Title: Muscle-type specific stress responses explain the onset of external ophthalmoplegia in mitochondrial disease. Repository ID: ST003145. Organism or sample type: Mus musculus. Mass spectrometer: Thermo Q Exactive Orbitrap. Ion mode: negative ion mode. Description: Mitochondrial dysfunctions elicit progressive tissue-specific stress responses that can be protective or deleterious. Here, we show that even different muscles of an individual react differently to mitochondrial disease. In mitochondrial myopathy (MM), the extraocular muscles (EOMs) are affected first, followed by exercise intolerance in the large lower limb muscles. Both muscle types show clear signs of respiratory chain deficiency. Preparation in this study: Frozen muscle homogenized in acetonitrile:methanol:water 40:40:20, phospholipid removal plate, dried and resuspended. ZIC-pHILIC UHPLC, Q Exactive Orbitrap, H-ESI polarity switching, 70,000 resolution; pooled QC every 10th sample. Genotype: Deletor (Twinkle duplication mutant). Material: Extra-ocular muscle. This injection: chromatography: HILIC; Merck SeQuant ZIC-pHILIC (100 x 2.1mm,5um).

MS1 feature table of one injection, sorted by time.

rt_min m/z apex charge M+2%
0.16 60.981 5.5e6 - -
0.16 60.998 1.5e6 - -
0.19 87.045 2.7e5 - -
0.33 61.006 5.1e6 - -
0.39 169.098 3.1e5 - -
0.39 91.649 2.0e5 - -
0.47 199.170 2.5e5 - -
0.49 61.005 6.1e6 - -
0.49 60.008 8.0e5 - -
0.51 60.990 2.0e6 - -
0.61 59.014 2.0e6 - -
0.61 143.108 7.0e5 - -
0.67 60.998 2.1e6 - -
0.67 61.000 1.1e6 - -
0.71 60.021 3.3e5 - -
0.73 87.009 2.8e5 - -
0.77 269.248 2.0e5 - -
0.83 62.013 3.3e5 - -
0.85 60.981 2.6e6 - -
0.85 60.998 2.2e6 - -
0.95 60.988 1.4e6 - -
0.95 116.072 2.2e5 - -
0.97 61.006 4.0e6 - -
0.97 60.997 1.3e6 - -
0.97 86.025 2.2e5 - -
1.01 102.056 2.7e5 - -
1.03 115.040 2.8e5 - -
1.05 116.929 2.3e5 - -
1.09 62.013 3.8e5 - -
1.09 87.009 2.0e5 - -
1.23 60.988 1.3e6 - -
1.23 129.092 2.3e5 - -
1.23 171.139 1.8e5 - -
1.25 60.997 1.5e6 - -
1.33 59.985 3.3e5 - -
1.33 199.170 2.6e5 - -
1.35 213.078 4.2e5 - -
1.41 61.056 3.9e5 - -
1.41 86.025 2.0e5 - -
1.43 156.013 2.9e5 - -
1.55 87.045 2.4e5 - -
1.55 102.056 2.3e5 - -
1.57 89.025 4.3e6 - -
1.59 154.087 2.1e5 - -
1.67 116.072 3.1e5 - -
1.67 72.009 1.4e5 - -
1.69 404.188 2.1e5 - -
1.71 86.025 3.0e5 - -
1.77 75.009 1.8e5 - -
1.81 90.028 2.6e5 - -
1.83 91.040 3.0e5 - -
1.83 115.040 2.6e5 - -
1.95 129.092 2.0e5 - -
1.99 60.988 1.3e6 - -
1.99 129.056 6.6e5 - -
2.01 367.358 7.2e5 - -
2.03 339.327 4.9e6 - -
2.05 61.005 5.7e6 - -
2.05 283.243 4.5e6 - -
2.05 473.283 1.9e6 - -
2.08 60.980 5.1e6 - -
2.08 339.200 4.0e6 - -
2.08 198.163 2.4e6 - -
2.08 409.311 1.4e6 - -
2.10 297.153 3.8e6 - -
2.10 70.818 3.0e6 - -
2.10 309.174 2.4e6 - -
2.10 298.283 2.1e6 - -
2.10 325.275 1.9e6 - -
2.10 279.163 1.8e6 - -
2.10 77.272 8.8e5 - -
2.12 397.333 1.3e6 - -
2.12 71.068 7.2e5 - -
2.14 283.394 5.5e6 - -
2.14 253.218 4.6e6 - -
2.14 327.233 3.3e6 - -
2.14 553.520 2.6e6 - -
2.14 277.218 2.2e6 - -
2.14 513.275 1.5e6 - -
2.14 333.220 1.2e6 - -
2.16 277.181 2.6e6 - -
2.16 184.147 2.5e6 - -
2.16 326.188 1.9e6 - -
2.16 327.290 1.7e6 - -
2.16 465.305 1.5e6 - -
2.16 311.259 1.4e6 - -
2.16 59.947 1.3e6 - -
2.16 63.062 1.3e6 - -
2.16 59.947 8.7e5 - -
2.16 63.061 8.1e5 - -
2.18 283.285 5.1e6 - -
2.18 295.228 3.1e6 - -
2.18 63.810 2.5e6 - -
2.18 525.489 2.4e6 - -
2.18 191.155 2.3e6 - -
2.18 369.301 2.0e6 - -
2.18 213.186 2.0e6 - -
2.18 205.170 1.2e6 - -
2.20 641.575 5.3e6 1 -
2.20 613.544 5.0e6 - -
